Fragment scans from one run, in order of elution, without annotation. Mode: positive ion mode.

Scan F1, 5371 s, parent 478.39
Peak m/z: 102.1115, 166.0167, 168.1166, 191.1501, 199.1546, 241.0940, 291.1810, 310.2355, 333.8403, 335.3142, 340.0989, 342.0104, 353.2908, 361.2143, 362.8780, 375.2107, 377.3391, 378.2509, 393.6901, 402.3334, 405.1977, 415.3459, 418.6920, 419.8418, 420.6606, 433.3809, 434.7259, 436.0481, 437.0029, 445.2052, 446.3470, 448.0014, 449.8907, 460.3470, 461.3535, 462.1904
INTENSITY: 8, 6, 38, 13, 5, 5, 7, 5, 6, 8, 6, 5, 7, 6, 9, 13, 9, 5, 11, 7, 8, 9, 55, 50, 8, 5, 9, 19, 19, 5, 10, 17, 10, 100, 70, 5

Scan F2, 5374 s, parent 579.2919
Peak m/z: 301.1404, 562.6574
INTENSITY: 100, 10

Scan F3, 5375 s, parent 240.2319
Peak m/z: 72.0737, 86.0860, 129.1417, 145.8984, 151.0986, 154.1378, 155.0299, 164.2049, 167.1719, 169.2102, 179.0251, 181.1758, 181.9968, 194.1887, 199.1851, 200.0311, 205.1915, 207.2570, 209.9905, 212.1418, 222.1837, 223.1728, 223.7745
INTENSITY: 13, 42, 11, 10, 14, 20, 23, 14, 9, 42, 6, 72, 100, 75, 9, 6, 4, 32, 10, 6, 81, 53, 7

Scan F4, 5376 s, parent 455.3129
Peak m/z: 149.1422, 170.9603, 176.9428, 191.0108, 197.2416, 205.2476, 213.1759, 224.0062, 227.2093, 234.9702, 251.2061, 264.2654, 265.1240, 291.1015, 292.2225, 315.0946, 319.1646, 323.1756, 325.1771, 327.3987, 329.3607, 335.0392, 341.3931, 354.3073, 369.1626, 371.1512, 381.0473, 395.3477, 396.2733, 398.9205, 407.4670, 411.0705, 413.1385, 419.2487, 437.4582, 447.3203
INTENSITY: 7, 6, 18, 9, 5, 8, 9, 9, 31, 9, 12, 7, 7, 6, 5, 32, 10, 17, 8, 10, 17, 7, 8, 9, 13, 54, 32, 64, 9, 20, 12, 6, 25, 18, 100, 12

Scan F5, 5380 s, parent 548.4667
Peak m/z: 165.0736, 179.0402, 195.0758, 205.1093, 264.2096, 289.9914, 306.2192, 327.0962, 345.0054, 348.2761, 363.9426, 382.2416, 383.2039, 385.3872, 395.9017, 403.1948, 409.1176, 413.3823, 418.2990, 421.4080, 437.1028, 446.8442, 455.1093, 463.3569, 464.1315, 470.4366, 475.7292, 488.2943, 489.1939, 490.3756, 503.3271, 519.0790, 530.4609, 531.5787, 534.0859, 540.9515
INTENSITY: 12, 8, 20, 8, 15, 10, 11, 12, 15, 12, 12, 8, 10, 14, 11, 11, 18, 9, 16, 19, 10, 13, 11, 20, 14, 10, 10, 18, 23, 38, 16, 9, 100, 89, 8, 12

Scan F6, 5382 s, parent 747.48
Peak m/z: 184.0445, 301.1318, 469.3627
INTENSITY: 3, 19, 100

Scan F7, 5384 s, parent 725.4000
Peak m/z: 311.9166, 321.2458, 327.3058, 333.3485, 340.1546, 351.4223, 361.2391, 364.2761, 365.3931, 468.2934, 491.5880, 541.8058, 576.4875, 577.4304, 582.9479, 585.6699, 594.5672, 601.8242, 605.7715, 608.6657, 609.5695, 610.1791, 627.6357, 628.7912, 639.7936, 640.8115, 666.4922, 667.6695, 682.1376, 684.4139, 688.7057, 691.5970, 706.8618, 707.7232, 708.3964, 717.3755
INTENSITY: 5, 3, 3, 21, 16, 100, 12, 15, 4, 4, 5, 4, 3, 4, 5, 3, 4, 3, 6, 50, 4, 3, 14, 3, 9, 3, 30, 10, 6, 6, 3, 3, 21, 18, 50, 8

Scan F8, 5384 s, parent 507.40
Peak m/z: 100.0084, 102.9706, 114.1203, 191.1076, 213.1084, 225.0069, 264.9620, 282.9749, 344.7161
INTENSITY: 61, 68, 70, 83, 55, 80, 71, 100, 66

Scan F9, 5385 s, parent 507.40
Peak m/z: 167.9775, 191.1791, 237.2137, 253.1889, 269.2665, 278.2018, 282.2108, 282.9580, 314.0478, 318.2402, 321.1957, 327.1651, 337.2818, 345.1805, 371.2361, 373.0555, 390.4531, 395.1483, 396.3933, 406.2298, 406.8589, 420.3780, 422.1007, 422.7348, 447.4017, 448.6544, 449.3377, 451.4025, 464.2642, 465.3534, 471.5710, 480.7072, 489.4533, 490.3229, 491.4077, 495.5757
INTENSITY: 15, 10, 20, 25, 13, 27, 21, 16, 22, 17, 9, 20, 21, 11, 50, 10, 11, 51, 11, 21, 17, 13, 26, 29, 46, 31, 18, 25, 19, 11, 28, 31, 100, 90, 16, 11

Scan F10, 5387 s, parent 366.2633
Peak m/z: 101.0428, 176.0646, 197.0596, 252.8597, 280.9132, 321.2995, 366.2609
INTENSITY: 10, 12, 100, 12, 12, 27, 35

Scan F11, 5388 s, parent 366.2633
Peak m/z: 151.1137, 187.1408, 191.0732, 205.2391, 206.0496, 212.2584, 215.1648, 223.2069, 236.2851, 248.2166, 255.3200, 261.0737, 268.2038, 269.2574, 275.2522, 277.2564, 281.1413, 285.2898, 290.1563, 291.1986, 305.1908, 306.1295, 307.1154, 308.1887, 309.1399, 318.0713, 320.3206, 321.2455, 324.3865, 325.1654, 330.0012, 331.3205, 338.3433, 340.0868, 348.2435, 349.3402
INTENSITY: 10, 7, 6, 12, 8, 7, 6, 7, 8, 10, 7, 9, 6, 10, 6, 5, 12, 6, 6, 10, 17, 22, 21, 20, 64, 4, 15, 12, 8, 11, 6, 41, 13, 5, 100, 68

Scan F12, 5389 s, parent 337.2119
Peak m/z: 123.1451, 149.0777, 159.1946, 218.9796, 239.0812, 245.2336, 257.1824, 263.2480, 267.2947, 278.0020, 280.1004, 291.2622, 296.0107, 304.1774, 319.3066, 320.1180, 321.2406
INTENSITY: 13, 9, 3, 7, 9, 10, 4, 5, 3, 5, 14, 11, 6, 5, 100, 24, 12

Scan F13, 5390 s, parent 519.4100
Peak m/z: 114.9462, 146.9597, 204.0847, 215.7751, 267.0573, 280.2885, 281.3479, 283.1256, 297.2950, 308.1208, 310.1400, 313.2964, 361.3074, 379.2943, 388.7482, 390.3170, 407.4108, 408.9114, 423.9005, 433.1325, 434.1338, 434.8789, 443.3806, 445.2755, 448.8245, 459.0642, 461.0882, 473.5017, 477.4187, 483.5553, 487.1266, 488.0173, 492.8090, 501.4592, 502.5331, 510.9771
INTENSITY: 11, 5, 5, 5, 9, 9, 9, 6, 8, 15, 8, 9, 6, 5, 7, 10, 13, 6, 6, 9, 14, 5, 5, 21, 19, 34, 31, 6, 11, 6, 6, 23, 7, 100, 27, 23

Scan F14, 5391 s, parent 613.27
Peak m/z: 239.2337, 264.3143, 340.0352, 355.0282, 357.1582, 358.1931, 374.2631, 467.2856, 494.2650, 495.3614, 553.5493, 555.3083, 576.7590, 578.7614, 580.2920, 585.6057, 594.7211, 596.2289, 605.2025
INTENSITY: 31, 3, 21, 5, 4, 9, 2, 2, 3, 2, 4, 5, 4, 4, 3, 2, 10, 100, 3

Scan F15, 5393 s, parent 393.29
Peak m/z: 72.0760, 113.1367, 114.1012, 149.0500, 150.1469, 151.0859, 168.1199, 217.2014, 219.0976, 263.1177, 280.2070, 281.1868, 309.1295, 334.9467, 336.2163, 349.1693, 375.2974, 376.2466, 377.2823
INTENSITY: 4, 5, 8, 26, 14, 13, 3, 3, 2, 7, 24, 32, 5, 2, 3, 5, 33, 100, 3

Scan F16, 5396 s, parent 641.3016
Peak m/z: 137.1752, 153.1613, 249.2292, 267.2216, 283.3262, 311.2782, 312.3896, 340.0388, 341.2368, 524.7798, 525.6020, 581.4315, 583.4224, 623.2039, 624.2327
INTENSITY: 2, 3, 4, 56, 8, 4, 4, 20, 5, 5, 2, 2, 4, 19, 100

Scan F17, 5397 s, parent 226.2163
Peak m/z: 108.0843, 136.0633, 141.1847, 141.9456, 150.1938, 151.1711, 152.1250, 154.0380, 155.1987, 166.0715, 167.2034, 169.2073, 184.0406, 185.1061, 186.0822, 193.1789, 194.0303, 208.1695, 209.1660, 210.0753
INTENSITY: 6, 3, 27, 6, 14, 8, 21, 4, 9, 35, 17, 72, 8, 21, 9, 7, 4, 100, 79, 7

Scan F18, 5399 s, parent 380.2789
Peak m/z: 108.0791, 163.1180, 178.1001, 179.0423, 204.0381, 219.1106, 234.2550, 243.9236, 248.0564, 251.1196, 254.2606, 268.2460, 271.9375, 281.0251, 283.2025, 294.9971, 306.3498, 307.3598, 319.9207, 322.2433, 324.2857, 332.0923, 339.2109, 344.0926, 345.4089, 362.3499, 363.3925, 365.3679
INTENSITY: 6, 15, 6, 3, 9, 10, 30, 8, 23, 27, 5, 19, 14, 11, 6, 24, 6, 13, 23, 33, 23, 6, 4, 6, 6, 100, 43, 15

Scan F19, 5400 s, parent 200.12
Peak m/z: 126.1279, 140.1393, 147.1131, 158.0077, 158.9881, 159.9904, 164.1442, 171.9376, 183.0432
INTENSITY: 9, 47, 13, 22, 22, 7, 6, 16, 100

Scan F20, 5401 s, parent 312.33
Peak m/z: 95.0524, 114.0875, 138.8961, 142.8726, 146.0898, 152.0914, 154.0446, 163.0325, 164.1083, 181.0603, 186.2331, 193.1109, 197.2046, 198.1883, 226.9024, 229.2880, 248.1042, 253.0988, 254.0760, 255.2735, 257.2116, 270.1957, 271.2637, 276.2690, 279.2408, 280.2317, 284.3241, 285.2482, 294.3487, 295.2634
INTENSITY: 6, 4, 9, 3, 6, 4, 10, 3, 6, 6, 6, 3, 5, 6, 41, 8, 7, 7, 16, 6, 3, 14, 5, 9, 6, 9, 39, 5, 100, 64

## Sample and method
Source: Homo sapiens
Instrument: LTQ Orbitrap Velos
This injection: material: primary human microvascular endothelial cells; time: 48 h; method: lipidomics, positive mode, HSS T3 column, LTQ Orbitrap Velos; extract: MPLEx chloroform phase (lipids); treatment: icMERS-CoV infection
Data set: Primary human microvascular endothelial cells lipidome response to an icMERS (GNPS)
